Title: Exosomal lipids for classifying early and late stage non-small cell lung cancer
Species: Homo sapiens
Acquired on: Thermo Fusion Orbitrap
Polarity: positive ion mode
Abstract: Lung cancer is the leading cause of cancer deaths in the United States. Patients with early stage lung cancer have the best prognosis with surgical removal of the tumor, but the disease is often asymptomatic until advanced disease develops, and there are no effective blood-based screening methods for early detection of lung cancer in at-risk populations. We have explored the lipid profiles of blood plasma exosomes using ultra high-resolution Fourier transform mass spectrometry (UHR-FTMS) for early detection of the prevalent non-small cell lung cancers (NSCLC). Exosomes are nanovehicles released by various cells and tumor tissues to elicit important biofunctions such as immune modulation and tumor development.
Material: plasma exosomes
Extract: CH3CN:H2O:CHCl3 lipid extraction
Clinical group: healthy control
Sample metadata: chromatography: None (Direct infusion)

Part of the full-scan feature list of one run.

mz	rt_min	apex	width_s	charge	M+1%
516.302	1.96	9.0e4	32	-	-
948.801	2.05	3.9e5	81	-	-
950.817	2.05	2.9e5	43	-	-
538.162	2.05	1.1e5	124	-	-
371.228	2.05	1.0e5	91	-	-
837.620	2.05	1.0e5	81	-	-
561.376	2.05	9.8e4	156	-	-
799.669	2.05	7.4e4	48	-	-
525.374	2.14	1.0e5	210	-	-
159.065	2.14	7.8e4	48	-	-
810.601	2.32	2.9e6	48	-	-
903.741	2.32	7.9e5	54	-	-
862.786	2.32	6.2e5	43	-	-
789.620	2.32	3.3e5	59	-	-
907.851	2.32	2.2e5	81	-	-
816.708	2.32	1.7e5	48	-	-
931.772	2.32	1.2e5	194	1	70
463.150	2.32	1.1e5	151	-	-
521.336	2.32	8.8e4	38	-	-
271.274	2.32	7.6e4	48	-	-
922.777	2.41	1.7e5	253	-	-
557.619	2.41	9.5e4	65	-	-
1523.371	2.41	9.4e4	38	-	-
925.818	2.41	9.3e4	59	-	-
604.354	2.41	9.1e4	43	-	-
808.739	2.41	8.3e4	32	-	-
564.429	2.41	7.4e4	54	-	-
675.544	2.41	7.2e4	43	-	-
202.078	2.50	4.4e6	296	-	-
880.824	2.59	3.2e5	54	-	-
294.939	2.59	2.1e5	226	-	-
560.328	2.59	1.2e5	38	-	-
840.708	2.59	9.8e4	118	-	-
764.676	2.59	7.4e4	43	-	-
950.817	2.68	2.6e5	65	-	-
905.849	2.68	8.6e4	43	-	-
498.901	2.86	8.7e5	253	-	-
974.813	2.86	1.1e5	108	-	-
881.834	2.86	9.9e4	32	-	-
761.588	2.95	1.7e6	237	-	-
929.757	2.95	2.3e5	172	-	-
867.741	2.95	9.2e4	140	-	-
692.634	2.95	7.9e4	38	-	-
857.748	2.95	7.8e4	75	-	-
853.726	3.04	7.8e5	38	-	-
371.101	3.04	6.5e5	291	-	-
789.619	3.04	3.3e5	32	1	25
932.864	3.04	2.5e5	97	-	-
827.710	3.04	2.2e5	274	-	-
436.870	3.04	1.4e5	199	-	-
641.149	3.04	9.7e4	75	-	-
567.892	3.04	9.4e4	129	-	-
531.408	3.04	8.9e4	48	-	-
472.902	3.04	8.7e4	97	-	-
643.527	3.04	8.3e4	43	-	-
760.822	3.04	7.9e4	48	-	-
854.808	3.13	9.4e4	54	-	-
873.694	3.13	7.8e4	65	-	-
640.833	3.21	1.8e5	215	-	-
635.880	3.21	1.0e5	113	-	-
304.248	3.21	9.6e4	124	-	-
566.889	3.30	1.1e6	247	-	-
838.838	3.30	3.3e5	237	-	-
906.825	3.30	2.0e5	231	-	-
235.206	3.30	1.3e5	43	-	-
676.864	3.30	9.9e4	97	-	-
513.593	3.30	8.9e4	48	-	-
673.589	3.39	2.3e5	291	-	-
252.159	3.39	7.3e4	48	-	-
853.726	3.48	8.3e5	134	-	-
932.864	3.48	2.8e5	38	-	-
830.567	3.48	8.6e4	59	-	-
462.147	3.57	7.6e5	296	-	-
907.851	3.57	1.9e5	43	-	-
608.877	3.57	1.6e5	231	-	-
736.857	3.57	1.0e5	102	-	-
903.741	3.66	8.3e5	156	-	-
634.876	3.75	8.3e5	247	-	-
203.081	3.75	6.1e5	296	-	-
770.851	3.75	3.8e5	247	-	-
572.845	3.75	2.2e5	221	-	-
504.858	3.75	1.8e5	231	-	-
708.820	3.75	1.1e5	183	-	-
1042.800	3.75	8.9e4	118	-	-
226.951	3.84	1.1e6	280	-	-
430.914	3.84	9.1e5	274	-	-
362.926	3.84	5.9e5	274	-	-
668.870	3.84	1.1e5	38	-	-
567.892	3.84	1.1e5	27	-	-
420.885	3.84	9.8e4	118	-	-
1217.076	3.84	8.5e4	38	-	-
665.606	3.84	8.2e4	38	-	-
846.755	3.93	3.5e6	134	-	-
810.601	3.93	3.2e6	151	-	-
876.713	3.93	2.4e5	280	-	-
663.769	3.93	1.5e5	140	-	-
674.593	3.93	1.3e5	242	-	-
535.606	3.93	1.1e5	118	-	-
823.679	3.93	8.9e4	70	-	-
896.770	4.02	3.1e6	91	-	-
